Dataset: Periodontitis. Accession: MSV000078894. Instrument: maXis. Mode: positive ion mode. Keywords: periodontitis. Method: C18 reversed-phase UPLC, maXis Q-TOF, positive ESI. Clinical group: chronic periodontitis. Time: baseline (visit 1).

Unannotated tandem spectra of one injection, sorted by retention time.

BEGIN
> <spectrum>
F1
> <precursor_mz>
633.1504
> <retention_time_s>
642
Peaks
{"mz": 633.148, "int": 100}|{"mz": 631.396, "int": 14}|{"mz": 494.428, "int": 8}|{"mz": 493.429, "int": 15}|{"mz": 350.269, "int": 7}|{"mz": 334.801, "int": 7}
{"mz": 329.245, "int": 10}|{"mz": 303.057, "int": 7}|{"mz": 269.949, "int": 7}|{"mz": 203.047, "int": 8}
END

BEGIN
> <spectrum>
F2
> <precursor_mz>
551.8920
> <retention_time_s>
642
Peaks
{"mz": 551.891, "int": 100}|{"mz": 549.364, "int": 32}|{"mz": 543.885, "int": 20}|{"mz": 543.375, "int": 50}|{"mz": 517.281, "int": 29}|{"mz": 513.813, "int": 27}
{"mz": 432.433, "int": 26}|{"mz": 417.248, "int": 31}|{"mz": 210.112, "int": 31}
END

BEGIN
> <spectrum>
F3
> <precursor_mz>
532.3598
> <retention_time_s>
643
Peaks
{"mz": 532.361, "int": 100}|{"mz": 530.377, "int": 1}|{"mz": 529.854, "int": 1}|{"mz": 529.344, "int": 1}|{"mz": 521.865, "int": 1}|{"mz": 521.370, "int": 1}
END

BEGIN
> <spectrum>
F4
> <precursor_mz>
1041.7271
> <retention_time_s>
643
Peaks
{"mz": 1041.729, "int": 100}|{"mz": 1039.314, "int": 1}|{"mz": 920.605, "int": 1}|{"mz": 476.311, "int": 1}|{"mz": 209.145, "int": 1}|{"mz": 190.891, "int": 1}
END

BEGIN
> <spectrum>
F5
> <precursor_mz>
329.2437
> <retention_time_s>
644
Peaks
{"mz": 329.243, "int": 100}|{"mz": 303.281, "int": 5}|{"mz": 287.272, "int": 6}|{"mz": 286.286, "int": 29}|{"mz": 285.277, "int": 4}|{"mz": 268.269, "int": 6}
END

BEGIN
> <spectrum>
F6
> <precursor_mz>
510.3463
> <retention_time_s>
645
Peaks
{"mz": 510.346, "int": 100}|{"mz": 508.369, "int": 3}|{"mz": 499.876, "int": 2}|{"mz": 499.353, "int": 2}|{"mz": 473.096, "int": 2}|{"mz": 416.411, "int": 2}
{"mz": 384.727, "int": 2}|{"mz": 177.111, "int": 3}|{"mz": 155.092, "int": 2}|{"mz": 133.085, "int": 2}
END

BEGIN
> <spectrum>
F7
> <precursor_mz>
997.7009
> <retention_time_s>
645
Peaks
{"mz": 997.700, "int": 100}|{"mz": 994.728, "int": 3}
END

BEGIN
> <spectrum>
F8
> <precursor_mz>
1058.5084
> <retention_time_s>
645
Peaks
{"mz": 1058.511, "int": 100}|{"mz": 1056.570, "int": 17}|{"mz": 1055.577, "int": 21}|{"mz": 1023.464, "int": 3}|{"mz": 882.443, "int": 4}|{"mz": 745.232, "int": 3}
{"mz": 579.190, "int": 3}|{"mz": 416.183, "int": 3}|{"mz": 357.065, "int": 4}|{"mz": 321.151, "int": 3}
END

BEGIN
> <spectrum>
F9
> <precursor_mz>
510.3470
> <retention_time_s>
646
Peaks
{"mz": 510.347, "int": 100}|{"mz": 507.835, "int": 1}|{"mz": 507.334, "int": 1}|{"mz": 499.364, "int": 1}
END

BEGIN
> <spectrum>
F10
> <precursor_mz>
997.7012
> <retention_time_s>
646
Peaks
{"mz": 997.698, "int": 100}|{"mz": 994.999, "int": 1}|{"mz": 994.726, "int": 2}|{"mz": 994.236, "int": 1}|{"mz": 809.687, "int": 1}|{"mz": 661.694, "int": 2}
{"mz": 329.236, "int": 1}
END

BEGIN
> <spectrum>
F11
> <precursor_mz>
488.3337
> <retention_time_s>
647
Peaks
{"mz": 488.335, "int": 100}|{"mz": 477.335, "int": 5}|{"mz": 362.732, "int": 3}|{"mz": 341.246, "int": 3}|{"mz": 308.905, "int": 6}|{"mz": 177.113, "int": 4}
{"mz": 155.101, "int": 5}|{"mz": 127.148, "int": 5}
END

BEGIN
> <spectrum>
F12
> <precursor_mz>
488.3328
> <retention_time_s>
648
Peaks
{"mz": 488.333, "int": 100}|{"mz": 486.386, "int": 2}|{"mz": 485.813, "int": 2}|{"mz": 485.327, "int": 3}|{"mz": 376.892, "int": 2}|{"mz": 322.869, "int": 2}
{"mz": 308.907, "int": 2}|{"mz": 281.186, "int": 1}|{"mz": 240.918, "int": 3}|{"mz": 133.087, "int": 2}
END

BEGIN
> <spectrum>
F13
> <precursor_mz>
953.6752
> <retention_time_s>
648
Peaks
{"mz": 953.673, "int": 100}|{"mz": 949.641, "int": 2}|{"mz": 939.262, "int": 2}
END

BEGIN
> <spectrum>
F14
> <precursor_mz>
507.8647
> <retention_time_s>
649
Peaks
{"mz": 499.345, "int": 60}|{"mz": 471.096, "int": 100}|{"mz": 341.221, "int": 81}|{"mz": 276.150, "int": 85}|{"mz": 203.126, "int": 83}
END

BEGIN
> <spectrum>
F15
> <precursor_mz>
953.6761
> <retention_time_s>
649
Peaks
{"mz": 953.675, "int": 100}|{"mz": 952.169, "int": 1}|{"mz": 951.932, "int": 1}|{"mz": 894.689, "int": 1}|{"mz": 883.545, "int": 1}|{"mz": 832.116, "int": 1}
{"mz": 776.291, "int": 1}|{"mz": 775.628, "int": 1}
END

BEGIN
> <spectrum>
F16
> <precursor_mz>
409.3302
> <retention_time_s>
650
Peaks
{"mz": 409.330, "int": 100}|{"mz": 406.815, "int": 15}|{"mz": 387.282, "int": 9}|{"mz": 342.245, "int": 6}|{"mz": 259.179, "int": 8}|{"mz": 258.046, "int": 8}
{"mz": 222.038, "int": 9}|{"mz": 184.073, "int": 13}|{"mz": 149.021, "int": 7}|{"mz": 112.028, "int": 8}
END

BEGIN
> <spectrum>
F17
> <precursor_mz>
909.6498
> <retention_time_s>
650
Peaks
{"mz": 909.649, "int": 100}|{"mz": 905.670, "int": 2}|{"mz": 891.575, "int": 3}|{"mz": 696.853, "int": 3}
END

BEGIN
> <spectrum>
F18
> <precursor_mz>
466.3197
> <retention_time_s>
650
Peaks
{"mz": 466.319, "int": 100}|{"mz": 464.348, "int": 4}|{"mz": 464.300, "int": 4}|{"mz": 463.812, "int": 5}|{"mz": 463.297, "int": 6}|{"mz": 378.272, "int": 5}
{"mz": 313.219, "int": 4}|{"mz": 265.974, "int": 5}|{"mz": 116.054, "int": 6}
END

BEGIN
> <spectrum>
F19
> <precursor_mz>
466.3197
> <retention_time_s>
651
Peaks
{"mz": 466.321, "int": 100}|{"mz": 463.809, "int": 3}|{"mz": 463.309, "int": 4}|{"mz": 441.885, "int": 2}|{"mz": 411.251, "int": 2}|{"mz": 409.324, "int": 2}
{"mz": 314.851, "int": 2}|{"mz": 233.068, "int": 2}|{"mz": 221.961, "int": 2}|{"mz": 172.114, "int": 3}
END

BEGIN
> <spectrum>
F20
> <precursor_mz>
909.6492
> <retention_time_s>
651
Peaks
{"mz": 909.650, "int": 100}|{"mz": 874.286, "int": 1}|{"mz": 826.270, "int": 1}|{"mz": 579.904, "int": 1}|{"mz": 523.865, "int": 1}|{"mz": 477.283, "int": 1}
{"mz": 378.295, "int": 1}|{"mz": 259.166, "int": 3}
END

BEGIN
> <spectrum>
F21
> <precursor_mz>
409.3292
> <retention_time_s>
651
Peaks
{"mz": 409.330, "int": 100}|{"mz": 407.332, "int": 5}|{"mz": 406.821, "int": 19}|{"mz": 406.315, "int": 10}|{"mz": 387.261, "int": 5}|{"mz": 371.263, "int": 4}
{"mz": 352.266, "int": 4}|{"mz": 351.255, "int": 5}|{"mz": 259.171, "int": 16}|{"mz": 130.997, "int": 4}
END

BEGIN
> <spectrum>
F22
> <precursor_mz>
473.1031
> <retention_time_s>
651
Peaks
{"mz": 473.103, "int": 54}|{"mz": 471.302, "int": 14}|{"mz": 471.105, "int": 100}|{"mz": 460.798, "int": 8}|{"mz": 425.297, "int": 13}|{"mz": 387.280, "int": 20}
{"mz": 369.268, "int": 26}|{"mz": 174.110, "int": 10}|{"mz": 172.115, "int": 37}|{"mz": 116.053, "int": 13}
END

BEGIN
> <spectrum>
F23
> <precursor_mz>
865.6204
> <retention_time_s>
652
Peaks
{"mz": 865.624, "int": 100}|{"mz": 861.663, "int": 3}|{"mz": 740.198, "int": 5}|{"mz": 714.004, "int": 5}|{"mz": 671.945, "int": 5}|{"mz": 611.224, "int": 6}
{"mz": 531.270, "int": 5}
END

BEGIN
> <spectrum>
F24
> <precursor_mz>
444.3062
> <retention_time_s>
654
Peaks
{"mz": 444.305, "int": 100}|{"mz": 441.800, "int": 5}|{"mz": 441.292, "int": 4}|{"mz": 230.881, "int": 3}|{"mz": 177.111, "int": 3}
END

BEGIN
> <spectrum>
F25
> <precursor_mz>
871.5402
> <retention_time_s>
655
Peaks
{"mz": 871.535, "int": 11}|{"mz": 869.625, "int": 10}|{"mz": 868.625, "int": 29}|{"mz": 867.630, "int": 100}|{"mz": 712.676, "int": 8}
END

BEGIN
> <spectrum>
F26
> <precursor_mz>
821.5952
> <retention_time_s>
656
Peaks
{"mz": 821.596, "int": 100}|{"mz": 644.712, "int": 3}|{"mz": 602.713, "int": 2}|{"mz": 575.483, "int": 3}|{"mz": 553.546, "int": 3}|{"mz": 552.539, "int": 2}
{"mz": 513.043, "int": 3}
END

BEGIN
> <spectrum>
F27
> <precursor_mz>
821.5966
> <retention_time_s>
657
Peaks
{"mz": 821.598, "int": 100}|{"mz": 184.068, "int": 1}
END

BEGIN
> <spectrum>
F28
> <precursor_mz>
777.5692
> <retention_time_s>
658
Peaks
{"mz": 777.570, "int": 100}|{"mz": 650.240, "int": 2}|{"mz": 511.468, "int": 3}|{"mz": 394.306, "int": 1}|{"mz": 393.297, "int": 3}|{"mz": 267.179, "int": 2}
{"mz": 184.074, "int": 5}|{"mz": 175.136, "int": 2}
END

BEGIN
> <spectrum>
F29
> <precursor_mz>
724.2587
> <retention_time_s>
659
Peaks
{"mz": 724.260, "int": 27}|{"mz": 721.359, "int": 10}|{"mz": 686.237, "int": 17}|{"mz": 685.233, "int": 58}|{"mz": 684.234, "int": 45}|{"mz": 683.230, "int": 100}
{"mz": 669.199, "int": 10}|{"mz": 668.202, "int": 5}|{"mz": 667.202, "int": 12}|{"mz": 629.178, "int": 4}
END

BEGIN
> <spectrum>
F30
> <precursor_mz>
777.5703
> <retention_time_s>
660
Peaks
{"mz": 777.571, "int": 100}|{"mz": 774.606, "int": 1}|{"mz": 774.227, "int": 1}|{"mz": 644.298, "int": 1}|{"mz": 643.288, "int": 3}|{"mz": 393.297, "int": 1}
END

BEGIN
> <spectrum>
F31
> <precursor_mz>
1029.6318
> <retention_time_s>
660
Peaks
{"mz": 645.296, "int": 6}|{"mz": 644.295, "int": 28}|{"mz": 643.293, "int": 100}|{"mz": 414.270, "int": 6}|{"mz": 413.266, "int": 29}|{"mz": 409.327, "int": 5}
END

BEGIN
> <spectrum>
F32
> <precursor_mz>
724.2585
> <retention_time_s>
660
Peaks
{"mz": 724.254, "int": 20}|{"mz": 686.231, "int": 14}|{"mz": 685.229, "int": 51}|{"mz": 684.234, "int": 31}|{"mz": 683.233, "int": 100}|{"mz": 669.205, "int": 7}
{"mz": 668.221, "int": 7}|{"mz": 667.202, "int": 15}|{"mz": 627.158, "int": 7}|{"mz": 415.108, "int": 6}
END

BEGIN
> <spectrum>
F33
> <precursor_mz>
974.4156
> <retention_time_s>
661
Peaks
{"mz": 974.422, "int": 6}|{"mz": 972.589, "int": 5}|{"mz": 971.591, "int": 7}|{"mz": 685.232, "int": 6}|{"mz": 684.245, "int": 5}|{"mz": 683.233, "int": 17}
{"mz": 645.300, "int": 13}|{"mz": 644.294, "int": 37}|{"mz": 643.293, "int": 100}|{"mz": 338.876, "int": 4}
END

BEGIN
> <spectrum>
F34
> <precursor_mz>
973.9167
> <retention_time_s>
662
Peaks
{"mz": 973.918, "int": 4}|{"mz": 971.585, "int": 6}|{"mz": 686.231, "int": 6}|{"mz": 685.231, "int": 9}|{"mz": 684.235, "int": 4}|{"mz": 683.230, "int": 11}
{"mz": 661.300, "int": 4}|{"mz": 645.298, "int": 5}|{"mz": 644.292, "int": 32}|{"mz": 643.290, "int": 100}
END

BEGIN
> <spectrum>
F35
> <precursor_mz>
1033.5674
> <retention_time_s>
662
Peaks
{"mz": 1033.572, "int": 10}|{"mz": 1029.622, "int": 3}|{"mz": 661.293, "int": 3}|{"mz": 645.302, "int": 17}|{"mz": 644.297, "int": 55}|{"mz": 643.292, "int": 100}
{"mz": 415.276, "int": 3}|{"mz": 414.268, "int": 15}|{"mz": 413.266, "int": 60}|{"mz": 301.139, "int": 5}
END

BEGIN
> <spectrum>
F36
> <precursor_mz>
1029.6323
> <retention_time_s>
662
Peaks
{"mz": 1029.635, "int": 3}|{"mz": 645.297, "int": 8}|{"mz": 644.294, "int": 31}|{"mz": 643.292, "int": 100}|{"mz": 414.271, "int": 8}|{"mz": 413.266, "int": 37}
{"mz": 409.328, "int": 8}
END

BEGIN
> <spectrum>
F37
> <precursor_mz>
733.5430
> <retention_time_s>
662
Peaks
{"mz": 733.543, "int": 100}|{"mz": 731.546, "int": 1}|{"mz": 730.468, "int": 1}|{"mz": 413.249, "int": 1}|{"mz": 300.891, "int": 1}
END

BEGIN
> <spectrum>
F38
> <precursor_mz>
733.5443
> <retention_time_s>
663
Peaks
{"mz": 733.689, "int": 1}|{"mz": 733.544, "int": 100}
END

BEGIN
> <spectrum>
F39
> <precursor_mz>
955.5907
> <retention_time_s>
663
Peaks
{"mz": 955.592, "int": 100}|{"mz": 953.582, "int": 1}|{"mz": 735.471, "int": 1}|{"mz": 703.419, "int": 2}|{"mz": 677.394, "int": 2}|{"mz": 637.406, "int": 1}
{"mz": 586.449, "int": 1}|{"mz": 473.261, "int": 1}|{"mz": 443.217, "int": 1}|{"mz": 219.178, "int": 2}
END

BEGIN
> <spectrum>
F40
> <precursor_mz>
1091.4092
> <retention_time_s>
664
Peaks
{"mz": 1087.684, "int": 7}|{"mz": 956.595, "int": 10}|{"mz": 955.588, "int": 15}|{"mz": 476.095, "int": 8}|{"mz": 474.105, "int": 21}|{"mz": 473.100, "int": 68}
{"mz": 472.109, "int": 40}|{"mz": 471.106, "int": 100}|{"mz": 286.036, "int": 7}|{"mz": 172.116, "int": 7}
END

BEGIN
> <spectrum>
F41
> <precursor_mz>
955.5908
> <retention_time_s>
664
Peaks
{"mz": 955.592, "int": 100}|{"mz": 953.579, "int": 4}|{"mz": 716.684, "int": 2}|{"mz": 703.423, "int": 4}|{"mz": 678.393, "int": 2}|{"mz": 677.394, "int": 3}
{"mz": 517.716, "int": 1}|{"mz": 443.238, "int": 2}|{"mz": 369.202, "int": 2}|{"mz": 259.167, "int": 3}
END

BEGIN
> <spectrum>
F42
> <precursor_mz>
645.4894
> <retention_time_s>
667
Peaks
{"mz": 645.491, "int": 100}|{"mz": 643.439, "int": 4}|{"mz": 643.283, "int": 5}|{"mz": 642.912, "int": 3}|{"mz": 638.801, "int": 3}|{"mz": 577.765, "int": 4}
{"mz": 508.442, "int": 3}|{"mz": 507.446, "int": 5}|{"mz": 471.086, "int": 3}
END

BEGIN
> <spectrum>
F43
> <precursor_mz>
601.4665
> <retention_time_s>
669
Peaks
{"mz": 601.466, "int": 100}|{"mz": 598.901, "int": 5}
END

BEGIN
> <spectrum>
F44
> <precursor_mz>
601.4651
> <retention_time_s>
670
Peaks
{"mz": 601.465, "int": 100}|{"mz": 598.881, "int": 1}|{"mz": 597.772, "int": 1}|{"mz": 596.643, "int": 1}|{"mz": 558.751, "int": 1}|{"mz": 515.344, "int": 1}
{"mz": 350.861, "int": 1}
END

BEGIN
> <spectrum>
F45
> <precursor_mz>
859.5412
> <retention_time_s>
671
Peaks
{"mz": 859.538, "int": 100}|{"mz": 857.490, "int": 5}|{"mz": 857.209, "int": 21}|{"mz": 856.550, "int": 7}|{"mz": 856.195, "int": 21}|{"mz": 855.526, "int": 5}
{"mz": 697.485, "int": 7}|{"mz": 659.360, "int": 7}|{"mz": 603.300, "int": 15}|{"mz": 471.104, "int": 7}
END

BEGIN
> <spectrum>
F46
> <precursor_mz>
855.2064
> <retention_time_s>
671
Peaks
{"mz": 855.210, "int": 100}|{"mz": 746.342, "int": 7}|{"mz": 745.363, "int": 9}|{"mz": 697.475, "int": 9}|{"mz": 659.357, "int": 14}|{"mz": 604.298, "int": 12}
{"mz": 603.299, "int": 56}|{"mz": 405.135, "int": 14}|{"mz": 370.184, "int": 9}|{"mz": 184.072, "int": 7}
END

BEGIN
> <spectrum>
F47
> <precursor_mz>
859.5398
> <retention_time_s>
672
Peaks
{"mz": 859.536, "int": 100}|{"mz": 857.203, "int": 8}|{"mz": 856.200, "int": 5}|{"mz": 698.496, "int": 3}|{"mz": 697.480, "int": 6}|{"mz": 660.384, "int": 3}
{"mz": 660.367, "int": 3}|{"mz": 659.358, "int": 5}|{"mz": 604.297, "int": 6}|{"mz": 603.296, "int": 15}
END

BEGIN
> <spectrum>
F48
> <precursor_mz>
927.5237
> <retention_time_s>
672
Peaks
{"mz": 927.523, "int": 16}|{"mz": 923.620, "int": 5}|{"mz": 881.512, "int": 7}|{"mz": 861.534, "int": 19}|{"mz": 860.538, "int": 31}|{"mz": 859.532, "int": 100}
{"mz": 659.351, "int": 7}|{"mz": 603.301, "int": 7}|{"mz": 403.112, "int": 6}|{"mz": 271.086, "int": 7}
END

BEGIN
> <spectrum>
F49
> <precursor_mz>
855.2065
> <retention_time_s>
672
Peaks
{"mz": 855.202, "int": 100}|{"mz": 697.482, "int": 27}|{"mz": 660.367, "int": 14}|{"mz": 659.360, "int": 33}|{"mz": 604.306, "int": 26}|{"mz": 603.298, "int": 50}
{"mz": 441.246, "int": 19}|{"mz": 392.240, "int": 11}|{"mz": 365.109, "int": 15}|{"mz": 257.211, "int": 13}
END

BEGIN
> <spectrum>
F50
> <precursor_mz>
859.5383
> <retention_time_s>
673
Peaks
{"mz": 859.535, "int": 100}|{"mz": 857.211, "int": 12}|{"mz": 856.203, "int": 9}|{"mz": 855.204, "int": 8}|{"mz": 697.484, "int": 4}|{"mz": 660.369, "int": 4}
{"mz": 659.361, "int": 8}|{"mz": 604.300, "int": 10}|{"mz": 603.295, "int": 11}|{"mz": 243.160, "int": 4}
END

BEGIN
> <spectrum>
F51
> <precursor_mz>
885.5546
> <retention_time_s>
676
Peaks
{"mz": 885.551, "int": 100}|{"mz": 828.122, "int": 5}|{"mz": 723.513, "int": 5}|{"mz": 687.382, "int": 8}|{"mz": 685.373, "int": 5}|{"mz": 631.317, "int": 8}
{"mz": 603.299, "int": 6}|{"mz": 475.101, "int": 6}|{"mz": 473.104, "int": 15}|{"mz": 441.252, "int": 5}
END

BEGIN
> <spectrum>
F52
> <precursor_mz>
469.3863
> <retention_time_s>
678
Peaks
{"mz": 469.386, "int": 100}|{"mz": 451.242, "int": 2}|{"mz": 401.950, "int": 2}|{"mz": 286.035, "int": 3}|{"mz": 265.977, "int": 2}|{"mz": 173.121, "int": 2}
{"mz": 172.116, "int": 15}|{"mz": 128.145, "int": 2}|{"mz": 116.052, "int": 14}|{"mz": 102.092, "int": 2}
END

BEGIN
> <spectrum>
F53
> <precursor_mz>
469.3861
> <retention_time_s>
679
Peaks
{"mz": 469.387, "int": 100}|{"mz": 451.266, "int": 3}|{"mz": 311.184, "int": 2}|{"mz": 297.372, "int": 3}|{"mz": 234.045, "int": 3}|{"mz": 208.069, "int": 2}
{"mz": 185.126, "int": 3}|{"mz": 173.118, "int": 4}|{"mz": 172.117, "int": 39}|{"mz": 116.053, "int": 23}
END

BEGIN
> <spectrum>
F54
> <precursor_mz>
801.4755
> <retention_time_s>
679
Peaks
{"mz": 801.474, "int": 100}|{"mz": 797.523, "int": 3}|{"mz": 737.530, "int": 4}|{"mz": 716.693, "int": 3}|{"mz": 604.339, "int": 4}|{"mz": 603.358, "int": 3}
{"mz": 405.230, "int": 8}|{"mz": 221.125, "int": 3}|{"mz": 184.075, "int": 3}
END

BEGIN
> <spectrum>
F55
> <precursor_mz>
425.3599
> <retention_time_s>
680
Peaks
{"mz": 425.363, "int": 100}|{"mz": 397.851, "int": 5}|{"mz": 380.389, "int": 5}|{"mz": 378.872, "int": 7}|{"mz": 363.888, "int": 7}|{"mz": 360.856, "int": 10}
{"mz": 342.835, "int": 7}|{"mz": 330.896, "int": 6}|{"mz": 308.908, "int": 6}
END

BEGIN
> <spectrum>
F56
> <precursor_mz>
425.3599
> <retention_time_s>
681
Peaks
{"mz": 425.357, "int": 100}|{"mz": 362.853, "int": 7}|{"mz": 360.848, "int": 16}|{"mz": 342.842, "int": 12}|{"mz": 308.912, "int": 9}|{"mz": 300.890, "int": 8}
{"mz": 280.914, "int": 8}|{"mz": 240.918, "int": 17}|{"mz": 223.913, "int": 10}|{"mz": 222.912, "int": 9}
END

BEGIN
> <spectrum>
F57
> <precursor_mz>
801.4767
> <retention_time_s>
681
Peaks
{"mz": 801.476, "int": 100}|{"mz": 799.510, "int": 5}|{"mz": 799.457, "int": 5}|{"mz": 737.521, "int": 11}|{"mz": 603.399, "int": 4}|{"mz": 603.345, "int": 7}
{"mz": 419.236, "int": 8}|{"mz": 405.234, "int": 9}|{"mz": 221.156, "int": 8}|{"mz": 184.073, "int": 5}
END

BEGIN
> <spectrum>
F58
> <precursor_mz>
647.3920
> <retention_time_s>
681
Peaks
{"mz": 647.390, "int": 100}|{"mz": 645.485, "int": 10}|{"mz": 645.415, "int": 5}|{"mz": 522.770, "int": 5}|{"mz": 513.318, "int": 12}|{"mz": 464.301, "int": 8}
{"mz": 460.808, "int": 5}|{"mz": 311.230, "int": 7}|{"mz": 252.041, "int": 7}
END

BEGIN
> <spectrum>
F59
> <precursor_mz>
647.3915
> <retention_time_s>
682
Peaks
{"mz": 647.389, "int": 100}|{"mz": 645.484, "int": 17}|{"mz": 513.313, "int": 7}|{"mz": 472.809, "int": 5}|{"mz": 422.826, "int": 6}|{"mz": 419.172, "int": 4}
{"mz": 344.837, "int": 6}|{"mz": 264.274, "int": 5}|{"mz": 263.132, "int": 5}|{"mz": 172.116, "int": 7}
END

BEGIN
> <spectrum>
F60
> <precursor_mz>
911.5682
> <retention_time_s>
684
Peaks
{"mz": 911.570, "int": 100}|{"mz": 909.638, "int": 5}|{"mz": 804.676, "int": 5}|{"mz": 766.162, "int": 9}|{"mz": 718.749, "int": 8}|{"mz": 658.335, "int": 8}
{"mz": 657.404, "int": 7}|{"mz": 657.343, "int": 21}
END
